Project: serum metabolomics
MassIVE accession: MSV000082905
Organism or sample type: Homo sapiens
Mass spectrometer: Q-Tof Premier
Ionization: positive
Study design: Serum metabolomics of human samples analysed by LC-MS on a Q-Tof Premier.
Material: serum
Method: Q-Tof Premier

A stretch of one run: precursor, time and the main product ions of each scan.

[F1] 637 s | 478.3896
88.113=100%, 163.014=3%

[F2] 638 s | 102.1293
53.006=4%, 57.074=6%, 57.896=3%, 58.068=81%, 59.902=3%, 60.084=84%, 61.042=7%, 72.086=8%, 74.099=23%, 102.129=100%

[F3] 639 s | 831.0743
146.982=8%, 625.514=5%, 626.526=8%, 647.501=60%, 648.506=100%, 771.497=33%, 772.498=83%

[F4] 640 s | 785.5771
125.001=1%, 184.074=53%, 185.077=19%, 186.078=12%, 187.081=2%, 785.580=100%

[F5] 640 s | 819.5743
146.981=6%, 184.074=83%, 625.527=9%, 647.504=47%, 648.511=11%, 673.499=6%, 673.534=4%, 761.479=4%, 771.468=7%, 771.506=23%, 772.505=12%, 782.559=6%, 782.589=14%, 797.501=8%, 797.529=5%, 804.552=11%, 805.582=6%, 805.642=7%, 808.529=5%, 808.585=100%, 808.624=12%, 809.595=30%

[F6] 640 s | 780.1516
184.074=100%, 185.079=25%, 758.400=6%

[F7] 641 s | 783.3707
86.099=2%, 125.001=4%, 184.074=100%, 185.077=28%

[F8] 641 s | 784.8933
125.001=3%, 184.074=100%, 185.077=28%, 186.079=10%

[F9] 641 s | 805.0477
146.983=9%, 184.074=3%, 313.274=4%, 489.238=2%, 599.503=4%, 600.506=8%, 621.487=68%, 622.491=100%, 745.478=37%, 746.484=71%

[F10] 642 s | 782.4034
86.098=5%, 125.001=10%, 184.073=100%, 184.964=3%, 185.071=4%, 185.161=4%, 496.340=3%, 780.105=4%

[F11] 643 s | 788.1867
125.001=13%, 166.060=4%, 184.073=100%, 185.016=4%, 185.076=9%, 185.119=3%, 185.825=6%, 186.078=7%, 187.002=4%, 187.018=2%, 187.079=3%, 782.549=2%, 782.577=8%, 783.561=8%, 785.146=3%

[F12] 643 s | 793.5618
146.982=3%, 184.074=58%, 599.503=4%, 621.486=52%, 622.488=9%, 745.478=39%, 746.476=10%, 782.570=100%, 783.572=24%

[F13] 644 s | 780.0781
86.099=3%, 124.999=2%, 146.982=7%, 184.073=100%, 571.465=3%, 575.500=16%, 597.489=55%, 598.055=2%, 621.478=3%, 622.489=4%, 721.479=53%, 724.476=3%, 745.475=4%, 746.463=4%, 754.544=9%, 755.523=5%, 778.074=3%

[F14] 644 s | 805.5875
146.983=7%, 313.273=2%, 600.505=8%, 621.485=19%, 622.490=100%, 623.493=4%, 745.474=9%, 746.482=74%, 747.485=3%

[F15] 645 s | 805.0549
146.982=9%, 313.275=3%, 489.236=2%, 599.504=5%, 600.508=8%, 621.486=60%, 622.491=100%, 623.500=4%, 745.479=35%, 746.482=76%, 747.487=2%

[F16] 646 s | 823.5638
146.981=5%, 184.073=100%, 185.076=20%, 186.076=7%, 502.318=4%, 623.502=11%, 657.520=7%, 658.530=3%, 659.497=6%, 696.482=5%, 745.474=5%, 747.496=10%, 755.533=17%, 755.561=7%, 764.477=23%, 781.505=7%, 781.537=7%, 804.555=16%, 805.535=5%, 805.558=4%, 806.563=41%, 807.574=10%

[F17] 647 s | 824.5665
184.074=100%, 184.828=3%, 184.857=3%, 185.074=6%, 186.082=3%, 186.895=2%, 277.220=3%, 502.314=5%, 502.350=13%, 504.326=5%, 504.348=8%, 524.300=2%, 524.315=5%, 551.507=4%, 597.525=6%, 765.490=4%, 780.556=3%, 806.554=4%

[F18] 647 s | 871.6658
184.074=26%, 758.570=12%, 784.587=100%, 785.575=2%

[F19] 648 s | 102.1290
53.005=2%, 57.075=8%, 58.068=79%, 60.049=6%, 60.084=100%, 72.084=10%, 74.099=20%, 102.130=100%

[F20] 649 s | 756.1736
86.100=3%, 146.983=10%, 184.073=100%, 185.081=6%, 186.099=6%, 358.013=8%, 571.469=39%, 572.462=10%, 573.456=8%, 597.486=13%, 695.447=28%, 695.499=6%, 721.475=38%, 725.275=11%, 725.857=11%, 732.536=23%, 732.576=9%, 754.506=13%, 754.520=6%, 754.541=46%, 754.561=16%, 754.597=41%

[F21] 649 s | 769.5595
146.983=6%, 184.074=61%, 575.504=9%, 597.487=39%, 598.491=6%, 721.477=38%, 722.481=6%, 758.570=100%, 759.574=22%

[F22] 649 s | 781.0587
86.098=2%, 146.982=20%, 465.239=3%, 575.505=15%, 576.506=27%, 597.484=59%, 598.491=93%, 721.477=48%, 722.482=100%, 779.097=2%

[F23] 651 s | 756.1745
86.101=3%, 125.003=2%, 146.984=4%, 184.074=100%, 185.082=8%, 369.356=3%, 571.459=12%, 572.475=9%, 572.485=3%, 573.481=19%, 597.472=5%, 597.494=7%, 732.548=10%, 754.517=6%, 754.551=12%

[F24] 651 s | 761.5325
125.000=2%, 184.074=100%, 185.077=36%, 186.078=27%, 187.082=4%

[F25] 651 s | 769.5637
146.982=5%, 184.074=60%, 185.077=2%, 575.505=9%, 597.487=36%, 598.491=5%, 721.479=35%, 722.482=5%, 758.572=100%, 759.574=22%

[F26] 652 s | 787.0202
184.073=86%, 185.076=21%, 186.078=8%, 363.985=6%, 419.258=6%, 443.260=7%, 478.327=64%, 479.339=26%, 496.236=24%, 497.244=8%, 502.330=100%, 503.333=41%, 504.339=6%, 520.237=8%, 558.255=7%, 575.504=25%, 576.506=16%, 664.467=10%, 759.568=11%, 780.565=9%, 781.549=5%, 787.031=69%

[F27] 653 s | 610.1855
73.048=5%, 147.066=6%, 221.085=25%, 266.999=32%, 281.053=25%, 326.967=6%, 355.072=100%, 371.105=5%, 400.985=17%, 415.041=8%, 489.051=3%, 577.133=2%, 610.184=55%

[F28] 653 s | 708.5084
383.139=5%, 439.203=17%, 495.265=59%, 551.325=52%, 607.387=58%, 663.452=100%, 708.509=50%

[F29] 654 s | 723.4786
184.076=3%, 383.140=5%, 439.203=18%, 495.266=64%, 496.267=2%, 551.331=58%, 607.391=60%, 663.455=100%

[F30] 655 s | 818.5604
146.982=2%, 184.074=2%, 327.289=1%, 613.520=2%, 635.503=39%, 636.490=1%, 759.495=32%, 760.504=1%, 818.569=100%

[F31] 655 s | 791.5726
184.073=38%, 542.470=11%, 542.492=47%, 543.468=9%, 543.490=21%, 666.444=18%, 666.473=29%, 666.501=22%, 667.454=12%, 667.492=33%, 673.471=17%, 673.499=12%, 673.540=24%, 674.515=43%, 704.593=15%, 725.556=100%, 726.550=99%, 726.582=20%, 727.537=17%, 732.487=17%, 732.509=15%, 732.535=7%

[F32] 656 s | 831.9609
184.073=10%, 623.497=46%, 624.497=8%, 649.513=56%, 652.536=11%, 673.501=30%, 673.527=8%, 673.548=8%, 674.483=8%, 674.520=14%, 797.479=15%, 797.491=11%, 797.513=26%, 797.560=12%, 798.520=9%, 806.580=100%, 807.507=6%, 807.555=9%, 807.577=9%, 807.609=8%, 808.603=6%, 809.009=12%

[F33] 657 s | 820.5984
124.998=3%, 146.982=2%, 184.074=100%, 623.513=4%, 637.492=5%, 637.537=5%, 673.514=9%, 674.524=3%, 747.485=4%, 748.504=2%, 760.502=3%, 761.508=11%, 761.555=5%, 784.546=6%, 784.589=18%, 785.588=6%, 797.505=7%, 798.538=3%, 806.565=17%, 806.639=3%, 807.552=7%, 807.594=5%

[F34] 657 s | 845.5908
184.074=46%, 651.531=5%, 673.518=50%, 674.522=10%, 797.507=38%, 798.522=7%, 834.605=100%, 835.606=25%

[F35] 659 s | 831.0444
146.981=16%, 175.129=17%, 184.075=100%, 464.345=37%, 465.353=28%, 506.370=19%, 550.337=15%, 623.499=48%, 647.498=42%, 648.502=76%, 673.523=32%, 747.471=14%, 747.494=15%, 771.490=19%, 772.510=76%, 772.542=15%, 797.490=15%, 797.516=15%, 806.510=16%, 806.542=15%, 806.567=82%, 808.041=22%

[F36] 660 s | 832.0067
146.982=6%, 184.074=7%, 623.500=4%, 627.532=16%, 647.511=2%, 648.502=2%, 649.515=100%, 649.889=2%, 650.315=2%, 673.514=3%, 674.522=3%, 748.494=3%, 773.509=83%, 774.377=2%, 797.511=4%, 798.504=2%, 806.569=11%, 807.567=10%, 808.574=3%

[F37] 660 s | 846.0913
146.983=3%, 184.074=56%, 185.078=3%, 651.529=5%, 652.530=3%, 673.516=43%, 674.522=30%, 675.516=3%, 797.512=31%, 798.512=28%, 799.516=2%, 832.578=2%, 833.596=2%, 834.599=100%, 835.604=91%, 836.571=2%, 836.600=5%, 836.633=4%, 838.167=2%

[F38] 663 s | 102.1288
53.007=4%, 56.056=2%, 57.075=7%, 57.899=2%, 58.068=81%, 60.048=2%, 60.084=98%, 61.048=3%, 72.083=11%, 74.099=22%, 102.130=100%

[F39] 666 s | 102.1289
53.005=4%, 56.052=2%, 57.073=3%, 58.068=80%, 59.072=2%, 60.085=100%, 61.041=8%, 72.084=7%, 74.099=17%, 102.130=83%

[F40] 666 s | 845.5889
146.980=4%, 184.073=17%, 649.515=33%, 650.518=5%, 675.534=29%, 675.589=3%, 676.533=7%, 744.587=5%, 773.506=18%, 773.537=4%, 799.520=20%, 800.523=9%, 832.582=100%, 833.090=4%, 833.146=4%, 833.517=3%, 833.587=22%, 833.786=3%, 834.326=2%, 834.606=3%, 835.475=3%, 836.059=3%

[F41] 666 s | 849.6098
125.001=1%, 162.955=1%, 184.073=24%, 185.078=3%, 185.162=1%, 666.465=1%, 666.496=1%, 675.525=1%, 789.499=1%, 790.482=13%, 793.007=1%, 846.924=1%, 849.601=100%

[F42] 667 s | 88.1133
51.995=5%, 53.005=44%, 54.042=16%, 55.057=6%, 56.050=73%, 58.068=11%, 60.057=12%, 70.068=82%, 73.056=61%, 88.110=100%, 88.117=63%

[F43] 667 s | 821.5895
146.982=2%, 184.074=57%, 627.534=3%, 649.517=52%, 650.519=9%, 773.507=38%, 774.508=7%, 810.600=100%, 811.601=24%

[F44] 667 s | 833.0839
146.983=7%, 341.306=3%, 489.234=2%, 627.538=4%, 628.534=7%, 649.517=67%, 650.520=100%, 773.507=35%, 774.512=80%

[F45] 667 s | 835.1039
146.983=17%, 184.073=64%, 627.520=12%, 628.533=12%, 649.509=49%, 650.519=100%, 651.526=100%, 652.522=97%, 675.535=28%, 676.521=11%, 773.494=11%, 774.507=23%, 775.513=79%, 776.515=68%, 799.513=11%, 800.512=12%, 810.606=52%, 811.559=11%, 811.603=39%, 832.589=58%, 833.542=12%, 833.585=78%

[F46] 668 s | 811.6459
86.099=3%, 125.001=5%, 184.073=100%, 185.077=37%, 809.051=3%

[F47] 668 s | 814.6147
125.000=1%, 184.073=26%, 185.076=12%, 186.078=11%, 187.080=3%, 811.580=1%, 811.622=1%, 814.612=100%

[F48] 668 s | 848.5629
86.098=3%, 162.956=7%, 184.073=100%, 185.046=2%, 665.490=9%, 789.482=100%, 789.553=3%, 790.498=4%, 791.653=3%, 792.055=3%

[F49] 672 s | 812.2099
125.001=2%, 184.074=100%, 185.078=20%, 186.078=6%

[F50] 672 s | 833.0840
146.982=7%, 341.308=3%, 489.235=3%, 627.533=4%, 628.537=8%, 649.518=69%, 650.522=100%, 651.525=2%, 773.510=42%, 774.513=81%

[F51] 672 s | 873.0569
184.073=30%, 233.172=4%, 242.012=4%, 285.998=4%, 506.363=7%, 526.331=8%, 649.517=15%, 650.494=5%, 650.530=6%, 690.457=6%, 690.488=4%, 760.583=8%, 773.502=14%, 774.504=7%, 775.512=4%, 786.599=100%, 813.512=5%, 832.584=37%, 833.582=27%, 833.630=6%, 834.592=5%, 873.062=15%

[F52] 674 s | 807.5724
146.981=12%, 184.074=30%, 599.501=30%, 600.490=8%, 603.540=9%, 625.516=14%, 649.518=41%, 650.505=9%, 723.482=21%, 724.486=7%, 749.503=17%, 760.591=11%, 773.482=10%, 773.510=18%, 773.545=7%, 774.502=7%, 782.559=100%, 782.585=25%, 782.622=5%, 783.549=7%, 783.578=21%, 807.577=19%

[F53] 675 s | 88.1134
51.999=4%, 52.002=11%, 53.005=31%, 55.057=27%, 56.052=15%, 56.056=2%, 58.070=7%, 67.994=7%, 70.067=47%, 73.054=10%, 88.112=100%

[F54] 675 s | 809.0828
86.099=3%, 146.982=18%, 184.074=4%, 465.245=3%, 599.508=2%, 603.533=12%, 604.534=24%, 625.518=54%, 626.522=100%, 627.589=2%, 723.508=3%, 749.506=39%, 750.512=95%, 751.483=3%, 752.651=2%, 753.445=2%, 760.593=2%, 782.564=7%, 782.596=2%, 783.562=6%

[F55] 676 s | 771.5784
125.000=2%, 146.981=5%, 184.073=82%, 185.075=4%, 573.476=4%, 577.513=12%, 599.495=29%, 600.511=5%, 603.536=2%, 625.515=5%, 697.466=4%, 723.495=28%, 724.504=6%, 734.575=12%, 735.567=3%, 749.504=4%, 756.550=16%, 757.551=3%, 760.582=100%, 761.376=2%, 761.588=20%, 762.884=2%

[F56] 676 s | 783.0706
86.098=2%, 146.982=22%, 184.072=4%, 467.258=4%, 577.518=17%, 578.527=25%, 599.500=51%, 600.502=82%, 697.466=3%, 723.496=45%, 724.495=100%, 725.355=2%, 756.555=7%, 757.558=7%, 781.098=2%, 783.074=2%

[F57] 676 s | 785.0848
146.981=11%, 184.073=100%, 185.078=9%, 577.517=7%, 599.498=19%, 600.500=14%, 603.541=10%, 604.538=7%, 625.515=18%, 626.516=16%, 723.489=21%, 724.492=17%, 726.509=5%, 749.508=21%, 750.522=16%, 751.510=3%, 760.581=55%, 761.525=3%, 761.586=57%, 762.599=4%, 782.563=83%, 783.565=80%

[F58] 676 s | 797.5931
146.981=4%, 184.074=60%, 185.077=3%, 603.534=8%, 625.514=34%, 626.516=6%, 749.503=32%, 750.510=6%, 786.599=100%, 787.601=20%

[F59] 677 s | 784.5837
146.981=10%, 184.074=75%, 185.076=2%, 577.524=7%, 578.528=2%, 579.527=5%, 599.501=22%, 600.504=8%, 600.532=2%, 601.515=15%, 603.543=5%, 625.515=26%, 626.523=4%, 723.493=19%, 724.500=7%, 725.498=15%, 749.509=18%, 750.503=4%, 760.585=77%, 761.594=17%, 782.568=100%, 784.576=92%

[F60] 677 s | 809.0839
146.982=22%, 184.073=3%, 465.236=3%, 603.533=19%, 604.539=29%, 625.517=74%, 626.521=100%, 627.515=2%, 749.508=55%, 750.514=94%

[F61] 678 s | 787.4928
86.098=2%, 125.001=4%, 184.074=100%, 185.077=26%, 785.122=2%

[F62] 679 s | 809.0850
86.098=2%, 146.983=22%, 184.074=12%, 465.238=3%, 603.534=20%, 604.540=25%, 625.518=71%, 626.522=100%, 627.524=2%, 749.510=57%, 750.515=96%, 751.510=4%

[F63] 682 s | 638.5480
88.113=100%, 88.923=4%, 89.020=5%, 102.130=3%, 311.295=11%
